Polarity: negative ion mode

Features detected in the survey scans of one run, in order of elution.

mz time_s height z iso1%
206.979 756 1.5e1 - -
532.025 757 2.1e1 - -
168.836 757 1.4e1 - -
524.988 757 1.0e1 - -
117.930 757 3.2e1 - -
125.928 757 2.8e1 - -
515.958 757 2.3e1 - -
509.969 757 7.1e0 - -
293.179 758 7.6e0 - -
160.843 759 2.0e1 - -
487.017 759 1.3e1 - -
120.898 759 5.1e0 - -
429.791 759 5.1e0 - -
172.835 760 2.3e1 - -
216.862 760 1.4e1 - -
312.173 760 1.2e1 - -
183.013 760 1.2e1 - -
558.956 760 6.1e0 - -
505.065 761 2.1e1 - -
174.870 761 1.4e1 - -
118.989 761 8.1e0 - -
126.930 761 5.1e0 - -
155.866 761 3.6e0 - -
484.071 761 1.6e1 - -
136.895 761 1.5e1 - -
516.967 761 1.2e1 - -
151.872 761 8.9e0 - -
173.870 761 7.7e0 - -
494.991 761 5.1e0 - -
170.833 762 2.5e1 - -
101.931 762 2.0e1 - -
114.934 762 1.9e1 - -
522.998 762 2.4e1 - -
127.871 762 1.5e1 - -
206.978 762 1.5e1 - -
470.030 762 8.7e0 - -
178.980 762 8.1e0 - -
522.989 763 2.0e1 - -
486.294 763 2.0e1 - -
168.841 763 1.0e1 - -
127.927 763 3.0e0 - -
514.966 764 2.9e1 - -
524.991 764 1.1e1 - -
113.936 764 5.1e0 - -
485.291 764 4.4e1 - -
134.894 764 3.7e1 - -
459.020 765 1.7e1 - -
487.002 765 1.0e1 - -
271.868 765 4.1e0 - -
458.024 765 1.8e1 - -
405.274 766 2.4e1 - -
532.026 766 2.1e1 - -
200.848 766 8.9e0 - -
112.986 767 8.1e0 - -
309.172 767 2.7e1 - -
162.842 768 1.6e1 - -
176.833 768 6.8e0 - -
101.936 768 5.1e0 - -
125.927 768 1.4e1 - -
142.945 768 5.1e0 - -
143.872 768 4.1e0 - -
169.878 769 6.9e0 - -
113.926 769 6.1e0 - -
153.871 769 1.3e1 - -
127.875 770 1.5e1 - -
173.871 770 1.1e1 - -
146.936 770 9.0e0 - -
144.922 770 8.8e0 - -
100.933 771 4.6e1 - -
197.808 771 2.2e1 - -
162.838 771 1.6e1 - -
405.268 771 2.7e1 - -
134.895 772 4.3e1 - -
287.781 772 5.1e0 - -
101.928 773 9.1e0 - -
162.980 773 1.2e1 - -
815.492 773 5.1e0 - -
117.927 774 3.2e1 - -
199.806 774 1.6e1 - -
161.865 774 1.3e1 - -
207.838 774 7.9e0 - -
172.829 775 1.8e1 - -
174.831 775 9.8e0 - -
170.836 775 2.8e1 - -
172.834 776 2.3e1 - -
195.810 776 1.1e1 - -
178.862 776 6.4e0 - -
168.836 776 1.5e1 - -
173.873 776 5.1e0 - -
117.930 777 3.6e1 - -
197.810 777 1.6e1 - -
123.903 777 8.1e0 - -
183.014 778 1.3e1 - -
163.869 778 8.6e0 - -
137.894 778 3.0e0 - -
134.897 778 3.5e1 - -
206.970 778 1.5e1 - -
176.833 778 7.7e0 - -
159.853 779 4.1e0 - -
200.853 779 1.0e1 - -
287.769 779 6.1e0 - -
123.899 780 7.1e0 - -
168.992 780 4.1e0 - -
144.919 781 1.2e1 - -
129.935 781 9.1e0 - -
197.805 781 1.4e1 - -
339.204 781 8.1e0 - -
344.877 781 6.1e0 - -
162.842 782 1.3e1 - -
118.995 782 1.0e1 - -
125.930 782 2.0e1 - -
159.875 782 9.5e0 - -
274.782 782 6.1e0 - -
199.849 783 2.2e1 - -
134.894 783 3.6e1 - -
168.838 783 2.2e1 - -
113.927 783 1.0e1 - -
164.835 783 4.1e0 - -
184.867 784 6.1e0 - -
134.898 785 3.5e1 - -
486.286 785 2.2e1 - -
102.949 785 1.6e1 - -
136.887 785 1.7e1 - -
174.829 785 1.3e1 - -
162.985 785 1.0e1 - -
146.935 785 5.1e0 - -
195.810 786 1.2e1 - -
309.174 786 1.9e1 - -
216.859 788 1.2e1 - -
134.987 788 5.1e0 - -
234.819 788 8.1e0 - -
199.798 788 5.1e0 - -
137.006 789 2.8e1 - -
486.291 789 2.0e1 - -
299.261 789 7.1e0 - -
102.949 789 1.5e1 - -
110.945 789 4.1e0 - -
197.808 790 1.5e1 - -
161.866 790 1.1e1 - -
136.890 791 2.4e1 - -
172.831 791 1.8e1 - -
172.865 791 9.1e0 - -
421.217 791 5.9e0 - -
195.813 792 1.3e1 - -
171.865 792 6.8e0 - -
114.935 792 2.1e1 - -
183.853 792 8.8e0 - -
103.920 792 6.1e0 - -
123.898 792 6.1e0 - -
125.875 793 1.5e1 - -
265.138 793 9.8e0 - -
117.927 793 3.6e1 - -
203.846 793 4.1e0 - -
162.849 794 6.1e0 - -
188.849 794 6.1e0 - -
101.930 795 1.1e1 - -
293.191 795 7.1e0 - -
325.180 796 1.5e1 - -
101.935 796 1.2e1 - -
197.860 796 8.1e0 - -
168.835 797 2.1e1 - -
189.858 797 8.1e0 - -
159.877 797 7.7e0 - -
162.981 797 7.1e0 - -
518.964 797 6.1e0 - -
137.010 798 3.3e1 - -
117.931 798 3.0e1 - -
405.268 798 2.7e1 1 30
125.927 798 1.4e1 - -
135.896 798 4.1e0 - -
199.856 798 2.3e1 - -
153.872 798 7.1e0 - -
183.017 799 1.0e1 - -
206.975 799 9.8e0 - -
102.949 799 1.6e1 - -
202.929 799 6.1e0 - -
168.840 800 2.0e1 - -
457.793 800 5.1e0 - -
134.893 800 4.1e1 - -
195.812 800 1.4e1 - -
200.859 801 1.9e1 - -
160.841 801 1.5e1 - -
207.835 801 5.1e0 - -
344.861 801 5.1e0 - -
264.160 801 3.2e0 - -
199.847 801 1.9e1 - -
162.983 802 1.1e1 - -
216.861 803 1.5e1 - -
353.205 803 9.1e0 - -
164.841 803 5.1e0 - -
144.922 804 1.8e1 - -
118.991 804 7.1e0 - -
290.785 804 3.0e0 - -
112.983 804 1.2e1 - -
114.937 805 2.1e1 - -
263.170 805 1.4e1 - -
171.881 805 1.2e1 - -
178.872 805 7.1e0 - -
159.873 805 1.2e1 - -
270.860 805 9.1e0 - -
